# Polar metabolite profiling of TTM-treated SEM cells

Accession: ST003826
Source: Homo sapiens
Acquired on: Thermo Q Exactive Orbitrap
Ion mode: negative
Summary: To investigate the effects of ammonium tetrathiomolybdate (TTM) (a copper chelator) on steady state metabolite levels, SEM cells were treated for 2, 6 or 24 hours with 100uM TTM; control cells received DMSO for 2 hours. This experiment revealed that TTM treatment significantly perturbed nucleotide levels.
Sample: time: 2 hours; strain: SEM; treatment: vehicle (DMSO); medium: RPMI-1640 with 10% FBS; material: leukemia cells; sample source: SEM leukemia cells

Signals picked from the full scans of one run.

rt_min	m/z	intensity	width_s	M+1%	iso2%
3.74	257.955	2.5e6	9	-	-
3.78	394.753	2.8e6	7	-	-
3.80	176.983	2.2e6	17	-	-
3.83	168.045	3.3e6	18	-	-
3.83	178.987	2.5e6	14	-	-
3.85	154.993	2.6e6	12	-	-
3.87	230.994	2.6e6	15	-	-
3.87	243.984	2.4e6	10	-	-
3.91	138.991	3.7e6	15	-	-
3.91	246.984	2.4e6	22	-	-
3.93	156.001	3.5e6	20	-	-
3.95	260.968	3.6e6	28	-	-
3.95	261.989	2.5e6	23	-	-
3.97	262.983	3.5e6	17	-	-
3.97	173.006	2.7e6	26	-	-
3.97	88.105	2.6e6	30	-	-
3.99	176.983	2.5e6	8	-	-
3.99	141.985	2.1e6	9	-	-
4.01	229.015	2.7e6	17	-	-
4.01	170.991	2.3e6	20	-	-
4.01	126.986	2.2e6	16	-	-
4.03	395.175	2.9e6	24	-	-
4.05	189.979	2.9e6	5	-	-
4.06	218.989	2.1e6	14	-	-
4.08	75.009	2.2e6	10	-	-
4.10	188.983	3.4e6	8	-	-
4.18	226.009	3.3e6	67	-	-
4.18	173.006	2.0e6	6	-	-
4.20	194.011	3.1e6	8	-	-
4.22	234.969	3.8e6	70	-	-
4.22	184.022	3.6e6	44	-	-
4.24	261.989	2.8e6	13	-	-
4.24	156.996	2.8e6	9	-	-
4.24	201.996	2.4e6	24	-	-
4.26	379.006	2.7e6	25	-	-
4.27	228.007	3.7e6	72	-	-
4.27	230.994	3.0e6	35	-	-
4.29	189.979	2.4e6	10	-	-
4.31	188.983	3.2e6	45	-	-
4.35	214.995	3.2e6	38	-	-
4.37	235.977	3.5e6	72	-	-
4.41	155.976	2.9e6	77	-	-
4.41	178.987	2.5e6	9	-	-
4.41	82.996	2.3e6	16	-	-
4.45	78.905	1.9e6	16	-	-
4.47	395.007	3.8e6	7	-	-
4.47	176.017	1.8e6	7	-	-
4.49	94.996	3.3e6	59	-	-
4.52	173.006	2.3e6	18	-	-
4.54	88.106	3.3e6	47	-	-
4.56	88.107	2.3e6	28	-	-
4.56	178.986	2.3e6	10	-	-
4.60	243.984	3.1e6	7	-	-
4.62	258.093	3.4e6	25	-	-
4.64	258.090	3.0e6	15	-	-
4.68	88.105	3.5e6	66	-	-
4.68	156.001	3.1e6	8	-	-
4.72	120.999	3.7e6	25	-	-
4.74	202.986	3.6e6	26	-	-
4.75	168.045	2.5e6	29	-	-
4.75	78.905	2.2e6	20	-	-
4.79	218.990	3.3e6	16	-	-
4.81	207.982	3.5e6	61	-	-
4.81	189.979	2.7e6	14	-	-
4.81	91.731	2.5e6	45	-	-
4.83	232.985	3.8e6	69	-	-
4.83	260.969	3.0e6	31	-	-
4.83	94.996	2.1e6	15	-	-
4.85	155.976	2.1e6	17	-	-
4.89	184.022	2.7e6	20	-	-
4.89	212.017	2.7e6	9	-	-
4.91	235.977	3.7e6	5	-	-
4.93	154.993	1.9e6	21	-	-
4.95	310.976	2.7e6	17	-	-
4.97	273.997	1.8e6	11	-	-
4.98	335.016	1.8e6	22	-	-
4.98	243.984	1.5e6	14	-	-
5.00	180.992	1.9e6	11	-	-
5.00	153.990	1.4e6	48	-	-
5.00	167.004	1.2e6	8	-	-
5.00	84.332	1.1e6	21	-	-
5.00	84.331	9.5e5	16	-	-
5.02	80.965	2.9e6	26	-	-
5.02	316.039	2.8e6	20	-	-
5.04	217.020	2.9e6	23	-	-
5.04	185.964	1.3e6	29	-	-
5.04	168.030	1.2e6	17	-	-
5.06	230.008	3.0e6	16	-	-
5.06	199.022	2.5e6	13	-	-
5.06	135.030	1.2e6	11	-	-
5.08	292.964	3.6e6	28	-	-
5.08	126.986	3.4e6	16	-	-
5.08	129.019	2.1e6	22	-	-
5.08	625.949	2.1e6	73	-	-
5.08	382.947	2.0e6	21	-	-
5.08	761.968	1.8e6	21	-	-
5.08	246.023	1.6e6	25	-	-
5.08	142.963	1.5e6	28	-	-
5.08	108.003	1.1e6	9	-	-
5.08	154.981	9.8e5	23	-	-
